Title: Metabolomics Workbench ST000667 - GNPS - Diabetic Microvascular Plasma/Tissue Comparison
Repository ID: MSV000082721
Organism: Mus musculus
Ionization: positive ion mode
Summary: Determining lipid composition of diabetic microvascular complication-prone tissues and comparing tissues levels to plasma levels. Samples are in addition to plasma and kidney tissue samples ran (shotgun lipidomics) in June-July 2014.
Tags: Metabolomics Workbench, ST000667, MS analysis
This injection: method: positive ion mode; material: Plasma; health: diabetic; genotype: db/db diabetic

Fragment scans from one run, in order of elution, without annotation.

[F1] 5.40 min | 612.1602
207.0318[14]
209.0094[3]
223.0621[30]
225.0421[7]
265.0190[5]
281.0492[80]
285.0050[3]
297.0816[60]
299.0624[26]
355.0692[100]
371.1010[7]
373.0796[8]
373.0954[7]
505.0963[2]
595.1379[27]
595.1620[2]
612.1652[65]

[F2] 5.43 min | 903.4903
286.9908[2]
625.5168[16]
626.5193[83]
886.3600[4]
886.5494[11]
903.5036[100]

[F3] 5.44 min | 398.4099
57.0763[4]
59.0625[100]
113.1332[3]
123.1145[3]
185.1476[2]
195.1794[2]
216.9516[7]
219.2118[3]
267.2621[3]
325.3154[3]
339.9502[3]
340.3536[26]
340.3745[3]
345.3492[7]
363.3615[11]
381.2274[6]
381.2770[2]
381.3695[24]
381.3829[3]
398.4091[30]

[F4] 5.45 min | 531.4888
123.1165[4]
195.0434[1]
237.0872[2]
279.1031[1]
337.1444[2]
347.3291[1]
389.3490[1]
392.3494[8]
392.3686[2]
430.4203[3]
458.3954[25]
471.3716[3]
514.4493[1]
531.4890[100]

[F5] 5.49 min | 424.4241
59.0632[100]
89.0611[3]
133.0909[4]
149.0366[4]
162.9426[3]
222.0181[3]
239.1458[7]
250.2509[5]
355.2503[15]
364.2565[36]
368.2301[3]
389.3838[6]
407.3485[7]
407.3670[3]
407.3907[14]
424.4239[60]

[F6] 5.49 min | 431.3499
57.0718[4]
59.0603[2]
116.9676[14]
134.9796[3]
137.0597[2]
151.0738[6]
165.0511[2]
165.0916[2]
167.0696[14]
175.0717[2]
179.0642[2]
184.0719[10]
193.0839[4]
195.0356[45]
235.1400[4]
237.0821[92]
373.0702[5]
431.3502[100]

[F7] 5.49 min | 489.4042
59.0622[27]
124.1124[7]
195.0320[41]
237.0812[100]
359.0326[4]
431.1122[5]
431.3511[9]

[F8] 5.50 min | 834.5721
159.1214[1]
171.1171[1]
173.1338[1]
184.0719[1]
201.1216[1]
227.1819[1]
239.2393[1]
269.2254[1]
293.2272[3]
311.2400[6]
313.2716[31]
385.2705[5]
429.3719[1]
469.3279[1]
469.3744[3]
489.3028[5]
561.3047[4]
623.4958[4]
641.5113[11]
649.5139[10]
693.4351[1]
711.5403[1]
752.5036[2]
752.5364[1]
775.5889[2]
776.5724[2]
799.5462[1]
834.5666[100]

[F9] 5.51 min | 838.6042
184.0733[14]
625.5179[5]
780.5500[100]

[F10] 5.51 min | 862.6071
184.0721[11]
602.5204[3]
804.5503[100]
862.6033[24]

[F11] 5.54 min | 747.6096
184.0730[39]
195.0370[4]
253.0871[3]
301.0755[3]
429.3669[3]
469.3547[4]
553.4562[4]
575.5095[6]
687.3156[6]
687.5043[3]
689.5541[100]
704.3154[2]
729.5096[3]
730.5300[5]
745.2432[2]

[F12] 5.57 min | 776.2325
149.0433[2]
207.0309[2]
221.0837[2]
223.0627[9]
266.9979[8]
268.9778[1]
281.0506[22]
285.0096[2]
297.0809[10]
299.0612[5]
341.0175[20]
355.0695[59]
359.0286[4]
371.1007[58]
389.1106[4]
415.0361[5]
429.0877[31]
445.1192[34]
503.1060[21]
519.1361[8]
725.1562[2]
741.1920[21]
776.2294[100]

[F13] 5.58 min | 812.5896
184.0732[18]
476.3224[3]
617.1608[3]
617.1776[2]
618.0123[4]
618.1876[16]
627.5306[2]
693.4451[3]
703.5073[7]
752.5027[5]
754.5323[100]
804.5383[3]
812.5812[98]

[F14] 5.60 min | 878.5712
184.0732[11]
601.5160[100]
861.5468[13]
878.5659[95]

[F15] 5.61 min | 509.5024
59.0618[100]
179.1440[3]
195.0319[9]
315.1589[8]
449.0038[5]
479.3856[28]
492.2946[14]
492.4185[19]
509.5081[26]

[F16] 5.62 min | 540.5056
57.0725[15]
59.0634[27]
123.1258[43]
133.0835[41]
192.1047[22]
209.1138[11]
283.1741[7]
327.2000[78]
346.3379[36]
421.3228[16]
479.3977[26]
505.4709[9]
523.4395[18]
540.5055[100]

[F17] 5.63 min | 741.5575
184.0752[8]
185.0739[3]
195.0360[3]
341.0267[5]
429.0929[2]
503.0950[10]
547.5104[16]
547.5466[5]
558.4932[5]
676.2081[5]
682.4519[8]
682.4872[15]
724.5445[4]
731.5284[4]
741.5521[100]

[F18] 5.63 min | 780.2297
184.0728[36]
281.0503[4]
282.0564[4]
283.0508[3]
299.0737[4]
301.0669[3]
343.0182[4]
355.0681[8]
356.0721[6]
357.0663[11]
358.0645[5]
359.0639[3]
371.1003[7]
372.1016[5]
373.0967[15]
374.1028[5]
375.0956[5]
431.0851[8]
433.0840[8]
446.1269[4]
447.1169[6]
448.1157[5]
449.1179[7]
505.0995[4]
506.1044[3]
521.1285[4]
745.1902[10]
780.2244[100]

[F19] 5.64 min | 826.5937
146.9835[4]
184.0728[19]
621.4845[10]
643.4659[100]
767.4620[99]
768.5568[13]
780.5445[5]
808.5729[21]
823.8497[4]

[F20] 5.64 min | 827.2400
69.0442[3]
86.0970[4]
124.9964[2]
146.9861[12]
184.0717[42]
185.0745[4]
573.3093[7]
621.4607[2]
633.1589[5]
633.1766[2]
643.4702[100]
644.4724[48]
668.8990[5]
767.4562[66]
767.4995[11]
768.4630[46]
778.5342[8]
780.5454[7]
780.5674[5]
781.5408[13]
781.5650[33]
782.5591[19]
805.5731[11]
808.5704[19]
809.0337[5]
809.5947[24]
827.2429[22]

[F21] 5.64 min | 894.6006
184.0735[15]
430.3758[1]
445.3792[1]
615.5413[1]
639.2800[1]
711.5447[1]
731.3871[1]
826.5169[3]
835.4359[4]
835.4897[1]
872.5010[1]
876.5536[2]
891.7194[1]
894.5930[100]

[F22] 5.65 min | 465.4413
59.0630[100]
71.0841[5]
83.0869[6]
85.1032[6]
85.1123[3]
99.1154[4]
123.1229[5]
141.1677[8]
142.1698[5]
149.0250[22]
150.0313[5]
151.1432[4]
165.0939[16]
167.0340[2]
177.0959[6]
195.0340[13]
200.0840[4]
275.0476[5]
360.9894[6]
405.3091[8]
407.4218[4]
412.3606[6]
430.3741[65]
432.0980[4]
447.4610[4]
448.1270[4]
448.3489[92]
448.3857[23]

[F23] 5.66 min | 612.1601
195.0336[6]
207.0327[30]
218.0235[8]
223.0627[35]
225.0429[18]
281.0501[74]
297.0732[14]
297.0886[21]
299.0609[31]
355.0699[100]
355.0904[5]
356.0711[5]
371.1010[21]
373.0823[44]
400.9731[8]
475.0180[9]
487.0595[15]
577.5094[13]
595.1247[28]

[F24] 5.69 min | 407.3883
57.0746[9]
95.0530[5]
109.0989[3]
113.0632[16]
137.1291[8]
149.9519[2]
155.0777[6]
155.1032[8]
166.0892[2]
169.1232[8]
179.1454[11]
195.0302[3]
214.9494[2]
223.0664[12]
242.9955[8]
295.2648[6]
309.2794[11]
407.3930[100]

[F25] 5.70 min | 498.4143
59.0616[3]
69.0700[6]
95.0895[3]
123.1253[6]
125.1341[8]
137.0940[4]
151.1468[2]
165.0908[100]
167.1093[2]
183.1007[2]
193.0805[42]
211.0928[28]
253.0839[8]
372.9712[25]
390.9843[10]
445.4769[11]
463.3738[67]
463.4026[22]
463.4892[11]
481.4613[15]
481.4798[13]
498.4115[77]

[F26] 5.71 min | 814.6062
184.0732[13]
756.5516[100]
814.6027[18]

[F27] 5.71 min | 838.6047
184.0732[13]
780.5520[100]
838.6038[21]

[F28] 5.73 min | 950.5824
184.0727[10]
756.5518[100]
950.5822[29]

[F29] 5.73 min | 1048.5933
184.0730[6]
756.5447[3]
852.5346[4]
853.5499[5]
854.5610[100]
988.5075[7]
988.5480[3]
1048.5796[11]

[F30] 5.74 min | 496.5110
57.0700[3]
69.0706[2]
71.0869[2]
109.1011[3]
123.1168[4]
125.1324[3]
133.0819[3]
151.1491[5]
165.1634[3]
283.1750[8]
419.4234[3]
461.4280[4]
479.4808[100]
496.5060[14]

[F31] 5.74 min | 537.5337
59.0621[47]
59.0765[6]
326.9504[7]
433.0475[2]
477.3114[7]
504.1109[7]
520.1241[14]
537.5281[100]

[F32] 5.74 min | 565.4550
59.0624[4]
116.9668[2]
195.0357[24]
252.9588[2]
268.9521[3]
310.9930[6]
329.0092[14]
353.0451[3]
371.0536[100]
418.3433[2]
429.3716[6]
489.3922[11]
565.4604[10]

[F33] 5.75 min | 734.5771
184.0737[4]
264.2680[6]
282.2822[7]
300.2984[2]
518.4836[3]
536.4999[11]
554.5133[58]
572.5209[100]
616.1750[65]
674.2300[10]
734.5721[52]

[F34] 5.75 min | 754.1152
86.1002[5]
133.0838[3]
184.0722[100]
704.5657[4]
705.5660[11]
725.5804[15]
726.5496[26]

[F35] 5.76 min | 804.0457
146.9823[6]
184.0732[42]
219.1749[7]
220.1755[5]
573.4929[3]
595.4536[3]
598.4934[6]
619.4644[15]
620.4730[100]
644.5060[3]
743.4449[6]
743.4639[5]
744.4618[90]
745.4761[3]
757.5562[5]
758.5355[4]
758.5586[3]
768.4600[3]
779.5411[3]
780.5459[13]
781.5583[12]
800.9626[4]
802.5352[20]
804.0378[8]

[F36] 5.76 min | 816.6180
184.0728[16]
185.0760[3]
669.4876[2]
757.5540[15]
758.5583[100]
780.5458[8]
793.4774[2]
802.5358[9]
816.6121[19]

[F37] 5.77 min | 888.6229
184.0726[11]
830.5665[100]
888.6205[17]

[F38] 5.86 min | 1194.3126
184.0737[5]
619.4642[3]
620.4650[3]
703.5826[2]
704.5837[3]
725.5532[8]
743.4680[6]
745.4704[2]
746.4752[3]
768.5413[5]
778.5307[3]
780.5486[32]
781.5560[3]
782.5654[7]
783.5712[4]
802.5331[62]
803.5438[17]
804.5502[38]
805.5534[11]
806.5653[31]
807.5760[2]
818.5582[3]
828.5566[24]
829.5485[2]
1000.6033[4]
1163.3047[3]
1164.3185[4]
1194.3252[100]

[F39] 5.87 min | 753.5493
124.9982[1]
184.0724[31]
185.0732[3]
524.3245[2]
525.3219[1]
542.4896[4]
543.4878[1]
619.4735[3]
620.4655[2]
666.4748[8]
667.4745[3]
703.5801[8]
704.5648[7]
704.6089[2]
705.5747[3]
706.5389[7]
707.5312[7]
707.5728[2]
725.5546[15]
725.6039[1]
726.5540[11]
743.4595[4]
744.4794[2]
744.5239[1]
745.5775[1]
751.0906[1]
751.1603[1]
753.5576[100]

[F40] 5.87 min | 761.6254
184.0729[26]
703.5735[100]
761.6219[10]

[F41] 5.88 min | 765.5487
184.0735[22]
185.0762[3]
542.4907[2]
543.4930[1]
621.4721[1]
621.4979[1]
622.4869[2]
624.5003[2]
624.5258[1]
666.4847[4]
667.4830[2]
706.5408[6]
707.5409[29]
725.5560[12]
726.5565[10]
731.5381[1]
744.5498[2]
745.4744[2]
745.5503[1]
746.4797[1]
756.5519[3]
757.5455[2]
765.5593[100]

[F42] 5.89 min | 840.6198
184.0735[12]
782.5667[100]
840.6191[13]

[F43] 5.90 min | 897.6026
184.0730[16]
703.5724[100]
782.5713[8]
897.6007[18]

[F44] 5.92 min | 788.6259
184.0736[20]
337.2685[1]
449.2620[1]
478.3354[1]
502.3262[1]
577.5266[1]
599.5010[1]
605.5125[1]
647.5016[24]
728.5152[1]
729.5086[2]
730.5361[1]
770.5992[1]
786.1115[1]
788.6236[100]

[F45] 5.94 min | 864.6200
184.0736[11]
806.5677[100]
864.6192[17]

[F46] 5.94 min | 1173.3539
184.0724[16]
185.0766[2]
745.4616[3]
748.5509[4]
756.5544[36]
757.5516[13]
757.5734[8]
758.5502[15]
762.5671[4]
778.5336[8]
780.5412[10]
781.5367[4]
782.5663[100]
783.5723[41]
783.6147[3]
784.5799[20]
802.5181[4]
804.5422[9]
805.5455[4]
806.5584[46]
807.5659[23]
807.6037[11]
808.5718[7]
808.5949[4]
828.5554[8]
829.5534[5]
833.5856[3]
1173.3573[28]

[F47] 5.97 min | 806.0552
146.9819[3]
184.0727[100]
600.5042[5]
621.4825[6]
622.4868[29]
745.4730[6]
746.4798[25]
747.4893[2]
782.5500[2]
782.5722[5]
783.5679[6]
804.5487[10]
806.0567[3]

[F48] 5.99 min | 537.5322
59.0640[33]
97.0645[2]
195.0401[8]
238.9985[6]
281.0534[4]
282.0533[13]
395.4181[1]
416.0406[4]
501.4819[5]
504.0998[3]
504.3763[3]
505.4370[22]
519.4862[12]
519.5216[3]
520.1330[7]
520.4706[20]
537.5316[100]

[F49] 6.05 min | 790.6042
184.0727[15]
369.3491[8]
404.3857[2]
732.5519[100]
790.5961[23]

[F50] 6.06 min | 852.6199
184.0723[14]
794.5693[100]
807.5643[4]
808.5794[2]
852.6088[46]

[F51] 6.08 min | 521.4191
111.0459[4]
121.0298[5]
137.0579[2]
163.0458[4]
181.0489[30]
195.0347[13]
213.0772[7]
433.3300[36]
465.3556[100]
